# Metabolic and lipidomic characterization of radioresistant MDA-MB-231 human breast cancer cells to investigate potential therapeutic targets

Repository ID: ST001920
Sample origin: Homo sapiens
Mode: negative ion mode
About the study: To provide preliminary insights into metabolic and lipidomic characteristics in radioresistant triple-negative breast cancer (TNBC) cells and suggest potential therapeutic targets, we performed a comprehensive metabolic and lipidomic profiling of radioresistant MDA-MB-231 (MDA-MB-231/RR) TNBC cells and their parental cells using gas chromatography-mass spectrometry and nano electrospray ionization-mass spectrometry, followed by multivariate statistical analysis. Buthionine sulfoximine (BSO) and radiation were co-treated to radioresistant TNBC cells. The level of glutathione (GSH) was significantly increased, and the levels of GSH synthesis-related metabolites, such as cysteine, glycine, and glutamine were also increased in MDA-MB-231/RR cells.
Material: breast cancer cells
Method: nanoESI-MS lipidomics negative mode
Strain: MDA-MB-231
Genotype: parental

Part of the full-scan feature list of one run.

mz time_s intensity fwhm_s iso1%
509.1 53 6.8e3 10 -
564.1 53 1.3e4 8 -
536.1 53 8.0e3 9 -
559.2 54 7.6e3 2 -
564.6 54 9.2e3 2 -
593.8 54 6.6e3 2 -
537.1 54 1.7e4 14 -
887.6 54 8.1e3 4 -
759.8 54 6.7e3 7 -
539.1 54 6.7e3 9 42
561.9 54 8.3e3 10 -
560.9 54 7.3e3 1 -
785.7 54 1.1e4 9 -
788.2 54 1.0e4 1 -
534.6 55 8.8e3 1 -
585.0 55 1.5e4 12 -
584.6 55 1.3e4 3 -
558.9 55 7.9e3 9 57
887.6 55 7.1e3 4 -
586.0 55 8.2e3 13 -
609.0 55 7.9e3 14 -
747.5 55 6.9e3 2 -
535.2 56 1.3e4 1 -
564.0 56 1.2e4 3 -
539.0 56 7.3e3 6 -
863.6 56 6.6e3 4 -
885.6 56 1.0e4 1 -
594.3 56 9.6e3 1 -
562.1 56 9.5e3 17 -
536.8 56 1.3e4 1 40
537.1 56 1.6e4 6 33
560.8 56 8.1e3 7 -
610.6 56 6.5e3 21 -
559.0 57 7.6e3 5 -
584.1 57 7.2e3 1 -
760.4 57 8.4e3 14 -
587.0 57 9.6e3 7 -
583.2 57 7.0e3 3 -
584.2 58 1.1e4 5 -
608.6 58 7.5e3 25 -
564.5 58 1.2e4 1 -
563.0 58 2.2e4 12 -
747.6 58 6.9e3 7 -
535.1 58 1.3e4 9 -
885.6 58 1.1e4 2 -
611.1 58 7.0e3 9 -
747.6 58 6.9e3 4 -
786.2 58 1.2e4 15 -
594.2 58 1.1e4 8 -
565.8 58 6.7e3 5 -
885.6 58 9.7e3 5 -
787.8 58 8.1e3 5 -
564.2 59 1.4e4 11 -
563.4 59 1.8e4 2 -
536.6 59 1.4e4 3 -
538.2 59 6.8e3 10 -
788.4 59 9.9e3 8 -
885.7 59 8.2e3 1 -
787.1 59 7.3e3 3 -
786.4 60 1.2e4 6 44
887.8 60 6.7e3 2 -
584.6 60 1.2e4 4 -
562.6 60 1.4e4 2 -
564.5 60 1.1e4 2 -
561.4 60 8.2e3 5 -
582.9 60 7.4e3 13 -
539.1 60 6.9e3 5 -
509.1 61 7.6e3 18 -
761.0 61 8.2e3 12 -
566.1 61 9.1e3 11 -
610.5 61 6.6e3 21 -
759.8 61 7.0e3 2 -
565.3 61 1.2e4 6 -
786.4 61 1.2e4 11 -
887.6 61 7.1e3 5 -
594.2 62 1.1e4 6 -
586.0 62 9.4e3 15 -
536.0 62 7.7e3 10 -
587.3 62 8.4e3 3 -
887.6 62 7.5e3 3 57
535.8 62 7.3e3 3 -
786.6 62 9.8e3 3 -
608.9 62 7.4e3 5 -
785.8 63 1.1e4 2 -
788.3 63 1.1e4 9 -
539.1 63 6.9e3 6 -
582.5 63 6.5e3 8 -
584.9 63 1.5e4 3 -
594.4 63 9.3e3 1 -
560.7 63 8.5e3 2 -
558.7 63 6.8e3 2 -
586.4 63 9.3e3 10 -
611.0 63 7.5e3 6 -
537.3 63 1.4e4 1 -
534.8 63 1.1e4 3 -
559.0 63 7.5e3 7 -
566.2 64 8.3e3 7 38
747.6 64 6.7e3 4 -
586.6 64 1.1e4 21 -
863.6 64 6.8e3 8 53
583.2 64 6.6e3 8 -
585.5 64 1.1e4 2 -
885.6 64 1.0e4 6 -
536.3 64 9.4e3 3 -
535.1 64 1.3e4 8 -
584.5 64 1.2e4 2 -
564.2 64 1.1e4 2 -
760.4 64 8.1e3 9 -
887.6 65 6.9e3 3 -
564.0 65 1.2e4 4 -
747.7 65 6.9e3 2 70
537.3 65 1.5e4 2 -
560.7 65 7.5e3 1 -
539.1 65 6.8e3 7 -
565.1 65 1.4e4 17 -
586.4 66 7.4e3 3 -
785.7 66 1.1e4 2 -
608.8 66 7.2e3 30 -
537.1 66 1.6e4 7 -
584.9 67 1.5e4 4 -
584.9 67 1.5e4 5 -
887.6 67 7.4e3 5 -
558.8 67 7.9e3 2 47
611.0 67 6.7e3 7 -
562.4 67 9.2e3 3 -
564.4 67 1.1e4 2 -
563.1 68 2.2e4 6 -
563.7 68 9.5e3 1 -
788.4 68 1.1e4 9 -
560.8 68 8.8e3 3 -
565.3 68 1.3e4 2 -
566.3 68 8.8e3 3 -
537.0 68 1.7e4 7 -
760.2 68 8.7e3 3 64
562.0 68 8.7e3 10 -
562.2 69 1.5e4 11 -
535.1 69 1.3e4 3 -
561.1 69 9.6e3 8 -
747.6 69 7.4e3 9 -
563.1 69 2.0e4 4 -
885.6 69 1.0e4 9 -
561.0 69 9.4e3 6 -
760.3 69 9.3e3 14 64
887.6 69 7.6e3 7 -
586.8 69 1.0e4 22 -
509.2 69 8.7e3 5 39
787.2 69 8.3e3 9 -
759.6 69 7.0e3 5 -
747.7 69 6.9e3 1 -
586.7 70 7.9e3 1 -
587.3 70 7.8e3 1 -
760.0 70 7.7e3 4 -
785.8 70 1.1e4 6 -
536.6 70 1.2e4 2 -
594.2 70 1.0e4 5 -
563.8 70 1.1e4 1 -
564.6 70 9.4e3 1 -
536.1 70 8.3e3 9 -
584.1 70 7.5e3 4 -
564.1 71 1.3e4 14 -
584.8 71 1.4e4 12 -
788.3 71 1.1e4 7 -
559.0 71 8.1e3 11 -
786.5 71 1.2e4 8 -
584.3 71 1.1e4 8 -
565.0 71 1.5e4 12 54
585.1 72 1.5e4 11 -
610.3 72 6.8e3 18 -
787.2 72 8.8e3 19 -
559.2 72 7.2e3 7 -
585.6 73 1.2e4 7 -
534.9 73 1.1e4 3 -
558.9 73 8.2e3 7 -
561.3 73 8.1e3 1 -
785.7 74 9.3e3 1 -
586.5 74 9.1e3 7 -
787.6 74 7.1e3 7 -
584.3 74 1.2e4 8 -
536.0 74 8.3e3 4 -
760.4 74 9.2e3 4 54
609.1 74 7.3e3 16 -
611.0 74 6.8e3 4 -
536.4 74 8.6e3 3 -
786.0 74 1.2e4 18 62
560.8 74 6.9e3 1 -
534.7 75 9.2e3 3 -
561.1 75 9.2e3 7 -
585.3 75 1.4e4 1 -
559.2 75 7.3e3 1 -
594.2 75 1.1e4 13 -
558.5 75 6.9e3 4 -
562.4 75 1.1e4 1 -
583.0 75 6.6e3 1 -
786.0 75 1.2e4 9 -
536.0 76 7.6e3 3 -
586.3 76 7.1e3 2 -
594.3 76 8.1e3 1 -
887.6 76 8.2e3 12 -
863.6 76 7.2e3 7 -
509.0 76 6.7e3 8 -
563.1 76 2.0e4 5 -
537.3 76 1.4e4 1 -
564.1 76 1.3e4 6 -
566.0 76 9.7e3 13 -
587.1 76 9.1e3 6 59
582.9 76 7.4e3 15 -
536.4 77 8.4e3 3 -
586.9 77 9.6e3 3 56
611.0 77 7.3e3 4 64
563.2 77 2.2e4 1 -
585.9 77 8.2e3 5 -
535.1 77 1.3e4 11 -
760.3 77 8.7e3 12 -
560.8 77 7.1e3 2 -
511.1 77 6.6e3 9 47
585.6 77 1.0e4 3 -
885.7 78 9.5e3 2 68
760.0 78 7.9e3 6 -
785.4 78 6.9e3 4 -
582.9 78 6.7e3 14 -
788.3 78 1.2e4 10 -
536.0 78 7.8e3 2 -
562.5 78 1.5e4 2 -
537.1 79 1.8e4 12 -
558.9 79 9.2e3 9 -
563.7 79 1.2e4 3 -
564.7 79 1.0e4 2 -
539.0 79 6.7e3 7 -
564.3 79 1.2e4 6 -
562.1 79 9.9e3 4 -
786.7 79 1.0e4 9 -
586.0 79 8.4e3 5 -
585.3 79 1.3e4 1 -
511.1 79 6.6e3 10 -
536.0 80 8.1e3 7 -
885.6 80 9.5e3 17 71
561.5 80 9.1e3 18 -
594.3 80 9.1e3 1 -
509.1 80 7.3e3 11 -
565.1 80 1.4e4 18 -
887.7 80 7.8e3 5 70
747.6 80 7.1e3 7 -
565.2 80 1.4e4 3 -
595.2 80 6.9e3 16 -
563.0 81 2.0e4 8 -
563.2 81 2.0e4 1 -
787.8 81 7.3e3 3 -
584.8 81 1.5e4 10 -
584.1 81 8.6e3 3 -
787.4 81 7.2e3 3 -
539.2 81 6.7e3 8 -
537.3 81 1.4e4 1 -
535.8 81 7.7e3 4 -
535.2 81 1.4e4 6 -
788.6 81 9.5e3 2 48
587.0 81 9.4e3 12 -
586.0 81 7.6e3 8 -
561.8 81 6.8e3 2 -
567.2 81 6.6e3 7 -
609.1 82 7.0e3 9 -
786.2 82 1.3e4 15 -
564.5 82 9.7e3 1 -
586.9 82 9.5e3 8 -
885.7 82 8.3e3 3 -
563.2 82 1.8e4 1 -
586.0 82 7.8e3 7 -
561.2 83 1.0e4 7 -
563.7 83 8.1e3 1 -
564.6 83 1.1e4 2 -
534.6 83 9.6e3 1 -
566.2 83 9.1e3 18 -
582.8 83 7.1e3 2 -
538.2 83 6.9e3 16 -
534.8 83 1.1e4 1 -
761.1 83 6.9e3 9 -
562.2 83 1.0e4 4 -
559.0 83 8.2e3 9 -
886.6 84 7.2e3 3 -
560.6 84 7.3e3 3 -
609.2 84 7.0e3 5 -
537.0 84 1.5e4 4 -
565.3 84 1.2e4 3 -
593.8 84 6.9e3 1 -
608.4 84 8.3e3 14 62
594.2 84 1.0e4 6 -
887.6 84 7.4e3 3 -
564.1 85 1.4e4 9 -
760.5 85 9.5e3 1 -
789.1 85 7.5e3 4 -
788.4 85 1.1e4 10 52
560.8 85 7.7e3 4 -
807.8 85 7.0e3 6 -
760.1 85 7.5e3 1 -
747.6 85 7.4e3 5 -
535.1 86 1.2e4 9 -
787.4 86 7.0e3 3 -
509.1 86 8.6e3 8 -
586.6 86 8.2e3 3 -
561.8 86 7.9e3 2 -
582.9 86 7.3e3 14 -
536.0 87 8.2e3 12 -
562.0 87 8.5e3 9 -
584.9 87 1.6e4 9 -
594.2 87 1.0e4 3 -
885.7 87 9.8e3 1 -
786.1 87 1.1e4 14 -
785.9 87 1.1e4 5 -
562.4 87 1.1e4 1 -
585.4 87 1.3e4 2 -
561.1 87 1.0e4 5 -
563.0 87 2.2e4 4 -
887.6 87 7.4e3 3 -
594.4 87 9.0e3 1 -
558.8 87 7.3e3 1 -
564.7 88 1.1e4 2 -
886.6 88 6.7e3 5 -
608.9 88 7.8e3 7 -
760.3 88 8.8e3 8 -
566.2 88 9.0e3 10 -
559.1 88 8.4e3 11 -
787.6 88 8.4e3 9 -
562.2 88 8.2e3 1 -
788.6 88 9.4e3 2 -
563.1 89 2.1e4 12 -
565.4 89 1.0e4 1 -
534.6 89 7.4e3 1 -
539.1 89 6.9e3 4 56
885.6 89 1.0e4 6 -
582.6 89 7.8e3 12 -
587.5 89 6.7e3 2 -
536.1 89 8.6e3 9 -
760.1 89 8.5e3 4 -
536.5 89 8.3e3 1 -
538.1 89 7.1e3 11 -
786.6 89 1.3e4 11 -
747.6 89 7.6e3 8 -
585.0 90 1.5e4 6 55
563.2 90 1.9e4 2 -
564.1 90 1.2e4 9 -
509.1 90 6.7e3 6 -
609.1 90 7.6e3 6 -
761.1 90 6.9e3 11 -
788.4 91 1.1e4 5 39
537.0 91 1.6e4 11 -
887.6 91 7.6e3 5 -
564.7 91 9.9e3 3 -
509.1 91 6.6e3 6 -
539.1 91 7.3e3 4 -
562.7 91 1.7e4 1 -
560.7 91 7.7e3 2 -
561.9 91 8.6e3 7 -
863.6 91 7.9e3 3 -
611.0 92 7.7e3 5 -
584.9 92 1.5e4 3 59
760.4 92 8.7e3 8 -
885.7 92 9.6e3 1 -
760.6 92 7.7e3 1 -
594.2 92 1.1e4 12 -
585.1 93 1.4e4 1 -
561.3 93 1.0e4 13 -
594.3 93 9.0e3 2 62
616.1 93 6.8e3 15 -
564.1 93 1.2e4 9 -
586.9 93 1.0e4 11 -
564.5 93 1.3e4 15 -
608.7 94 7.3e3 15 -
509.4 94 7.1e3 2 -
536.1 94 8.3e3 13 -
786.4 94 1.1e4 9 -
561.0 94 9.4e3 2 -
562.1 94 8.7e3 6 -
760.1 94 8.1e3 7 -
759.9 94 7.5e3 4 -
561.4 94 8.8e3 8 -
559.1 94 7.6e3 5 -
586.5 94 6.9e3 3 -
565.3 95 1.3e4 1 -
611.0 95 6.6e3 13 -
535.0 95 1.2e4 3 -
562.7 95 1.7e4 2 -
887.6 95 7.6e3 5 -
564.3 95 1.1e4 2 -
584.2 95 1.1e4 7 -
785.7 95 8.3e3 1 -
788.4 95 1.0e4 6 -
561.9 95 7.1e3 2 -
509.1 95 6.9e3 4 53
885.6 96 9.3e3 4 -
584.7 96 1.3e4 6 -
561.1 96 9.1e3 3 -
536.2 96 7.3e3 2 -
565.0 96 1.2e4 6 -
585.3 96 1.2e4 1 -
565.7 96 1.0e4 4 -
559.1 96 8.3e3 16 -
584.5 97 1.1e4 1 -
586.5 97 6.9e3 2 -
609.1 97 7.1e3 2 -
566.2 97 8.8e3 12 54
537.1 97 1.5e4 7 -
